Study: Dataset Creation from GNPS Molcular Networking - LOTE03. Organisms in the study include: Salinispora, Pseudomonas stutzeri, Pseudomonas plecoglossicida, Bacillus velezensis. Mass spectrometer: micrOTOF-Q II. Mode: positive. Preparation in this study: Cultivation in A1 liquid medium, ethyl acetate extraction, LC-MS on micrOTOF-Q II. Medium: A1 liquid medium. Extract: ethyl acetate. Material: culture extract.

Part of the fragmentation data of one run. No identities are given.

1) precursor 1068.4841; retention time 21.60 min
(155.0668, 153); (287.1561, 52); (345.1475, 99); (367.1472, 80); (373.2516, 55)
(407.3657, 59); (431.1878, 66); (449.2085, 69); (465.2787, 52); (471.2416, 61)
(509.1014, 61); (514.1992, 57); (517.2313, 113); (529.2670, 151); (530.2821, 79)
(535.2543, 61); (539.2035, 124); (540.2145, 70); (561.0270, 51); (561.4187, 55)
(562.3448, 79); (579.2935, 57); (585.2538, 60); (592.3250, 52); (603.2610, 55)
(621.3009, 62); (625.2300, 51); (689.3010, 64); (707.3428, 74); (776.4309, 52)
(797.3453, 53); (937.5431, 65); (966.4644, 68); (969.4087, 65); (1051.6324, 67)
(1068.4851, 1000)

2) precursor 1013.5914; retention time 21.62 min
(267.1464, 69); (295.1494, 64); (315.2069, 60); (360.2284, 80); (479.3011, 91)
(480.2943, 41); (507.2968, 1000); (508.2993, 445); (509.2768, 109); (529.2874, 77)

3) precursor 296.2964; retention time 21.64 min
(90.9710, 118); (93.0644, 86); (94.0499, 171); (95.0789, 385); (96.9638, 128)
(100.0719, 187); (105.0659, 695); (107.0820, 294); (111.1121, 64); (112.0813, 235)
(114.0874, 96); (115.0519, 214); (117.0638, 406); (119.0778, 353); (119.1330, 225)
(120.0692, 219); (121.1102, 160); (132.0905, 267); (135.1230, 177); (150.1522, 166)
(249.0494, 96); (249.2056, 193); (259.1516, 230); (263.2098, 1000); (277.2184, 855)
(278.0855, 144); (278.2235, 241); (278.8045, 43); (279.2065, 241); (284.2651, 91)
(296.3007, 882)

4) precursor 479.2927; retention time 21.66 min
(95.0922, 123); (106.1037, 107); (108.0378, 184); (120.0758, 313); (120.9618, 101)
(132.0456, 94); (239.1211, 118); (259.0829, 94); (267.1537, 151); (273.1015, 125)
(278.0707, 92); (293.0793, 129); (312.1150, 131); (313.2204, 101); (341.1325, 98)
(341.2662, 1000); (347.2882, 94); (353.1435, 131); (356.2961, 210); (361.0181, 160)
(373.1689, 149); (387.2158, 149); (399.2717, 94); (406.2527, 131); (414.3077, 120)
(419.2543, 109); (430.1409, 92); (433.2242, 107); (437.1709, 120); (441.3401, 133)
(444.3040, 98); (460.2706, 109); (461.2933, 234); (463.2594, 190); (477.3217, 221)
(479.2890, 144)

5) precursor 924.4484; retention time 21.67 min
(107.0725, 104); (156.0756, 144); (281.0944, 146); (288.1851, 138); (313.7543, 101)
(337.0959, 141); (338.1452, 121); (345.1642, 104); (351.1581, 130); (381.1649, 203)
(393.1348, 132); (399.2123, 104); (421.3128, 1000); (422.2990, 245); (424.2018, 124)
(424.9436, 110); (431.1927, 110); (433.2120, 155); (461.2300, 124); (527.3188, 130)
(571.2769, 113); (575.1808, 115); (578.2195, 104); (604.2708, 110); (626.4590, 189)
(633.4254, 104); (651.3807, 121); (653.2465, 161); (669.3746, 104); (713.8219, 121)
(718.4828, 118); (771.3734, 110); (823.4047, 158); (877.6625, 110); (881.3676, 118)
(891.4410, 127)

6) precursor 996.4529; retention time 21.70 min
(155.0711, 106); (327.1381, 109); (345.1594, 133); (346.1672, 45); (359.1667, 60)
(367.1353, 66); (413.1826, 52); (431.1919, 158); (445.2066, 92); (453.1761, 95)
(463.2156, 62); (467.1851, 51); (471.1898, 49); (517.2282, 99); (518.2334, 106)
(531.2409, 79); (535.2409, 52); (539.2302, 47); (549.2569, 61); (553.2201, 100)
(603.2662, 110); (604.2730, 47); (617.2794, 124); (618.2995, 50); (635.2863, 58)
(636.2916, 44); (639.2557, 55); (677.3750, 51); (725.3196, 45); (789.3474, 45)
(790.3328, 46); (893.3929, 71); (894.4116, 72); (979.4351, 123); (980.4402, 95)
(996.4674, 1000)

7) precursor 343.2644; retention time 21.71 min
(95.0038, 41); (107.0636, 147); (109.1237, 57); (226.2478, 44); (253.2109, 47)
(261.1330, 42); (271.1740, 41); (280.2582, 89); (283.2027, 1000); (284.1983, 76)
(289.8277, 55); (294.0576, 56); (297.1917, 87); (298.2712, 94); (299.1965, 85)
(305.1176, 76); (324.1147, 51); (324.2318, 72); (324.3029, 60); (325.1446, 54)
(325.2462, 62); (326.1724, 111); (326.2989, 65); (327.2017, 59); (340.8630, 41)

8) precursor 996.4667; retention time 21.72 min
(155.0701, 180); (281.1001, 35); (327.1423, 59); (345.1514, 128); (359.1713, 75)
(367.1430, 46); (381.1469, 36); (431.1926, 99); (445.2014, 57); (453.1712, 62)
(463.2206, 37); (467.1887, 52); (471.1789, 46); (517.2253, 90); (518.2331, 39)
(531.2404, 95); (532.2377, 39); (535.2315, 44); (549.2559, 60); (553.2286, 70)
(557.2189, 36); (603.2625, 96); (604.2661, 51); (617.2737, 94); (618.2788, 40)
(635.2869, 48); (636.2885, 35); (639.2587, 45); (689.3032, 37); (703.3163, 63)
(725.2755, 40); (893.4071, 38); (894.4107, 49); (979.4342, 65); (980.4401, 85)
(996.4660, 1000)

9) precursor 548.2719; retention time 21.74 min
(101.0547, 294); (118.0572, 101); (121.0334, 110); (133.1338, 99); (259.1135, 138)
(270.2018, 138); (273.1366, 239); (274.1978, 110); (299.2685, 172); (327.1683, 237)
(340.2109, 103); (341.1544, 759); (345.1523, 1000); (346.1390, 237); (359.1699, 411)
(360.1716, 237); (366.0924, 163); (368.0723, 101); (370.1393, 113); (396.2740, 147)
(411.2537, 110); (413.1874, 136); (413.3104, 147); (427.2030, 260); (431.1854, 117)
(432.1923, 258); (445.2110, 214); (457.0963, 133); (511.3046, 209); (527.3832, 110)
(531.2362, 745); (532.2493, 529); (533.2499, 191); (545.4271, 101); (546.3765, 149)
(548.2699, 336)

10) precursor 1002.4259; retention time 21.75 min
(281.0955, 127); (282.1030, 37); (295.1232, 61); (296.1165, 39); (299.1148, 34)
(367.1406, 136); (368.1423, 76); (381.1515, 88); (382.1535, 67); (385.1444, 69)
(453.1697, 114); (454.1786, 54); (467.1876, 97); (468.1935, 84); (471.1808, 74)
(472.1874, 42); (539.2077, 62); (540.2100, 54); (553.2313, 106); (554.2312, 108)
(555.2337, 34); (557.2192, 64); (558.2285, 36); (626.2534, 40); (639.2637, 91)
(640.2562, 102); (644.2592, 46); (725.3047, 51); (726.3141, 77); (727.2863, 34)
(730.3069, 35); (811.3365, 37); (812.3282, 67); (830.3669, 35); (898.3585, 50)
(1002.4276, 1000)

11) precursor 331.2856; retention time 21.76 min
(91.0486, 347); (94.0649, 305); (95.0748, 415); (97.0575, 373); (98.9832, 288)
(105.0364, 331); (105.1163, 322); (107.0765, 661); (111.9507, 322); (119.0915, 398)
(120.0422, 288); (169.1318, 229); (173.1596, 305); (239.2452, 305); (240.1486, 254)
(261.2240, 483); (266.1487, 356); (285.2358, 322); (288.1852, 525); (289.2093, 305)
(293.2304, 203); (295.1634, 237); (297.2436, 195); (300.0038, 212); (303.2060, 136)
(305.1884, 297); (306.1415, 297); (312.9318, 161); (313.2544, 1000); (313.6740, 169)
(314.2816, 373); (315.2074, 508); (316.1860, 246); (317.0901, 365); (329.2019, 254)

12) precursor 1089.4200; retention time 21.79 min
(315.0776, 13); (383.1059, 32); (401.1198, 18); (469.1431, 44); (470.1456, 14)
(487.1442, 31); (555.1823, 78); (556.1763, 15); (573.1940, 44); (574.1932, 10)
(641.2133, 67); (642.2287, 24); (643.2217, 14); (659.2295, 49); (660.2430, 14)
(661.2299, 8); (727.2560, 70); (728.2585, 20); (729.2492, 9); (745.2631, 45)
(746.2757, 16); (747.2593, 9); (813.2906, 49); (814.2964, 17); (815.3051, 8)
(831.3002, 32); (832.3010, 14); (899.3240, 34); (900.3349, 13); (917.3373, 27)
(918.3450, 7); (985.3702, 25); (986.3638, 15); (1003.3796, 15); (1004.3715, 8)
(1089.4139, 1000)
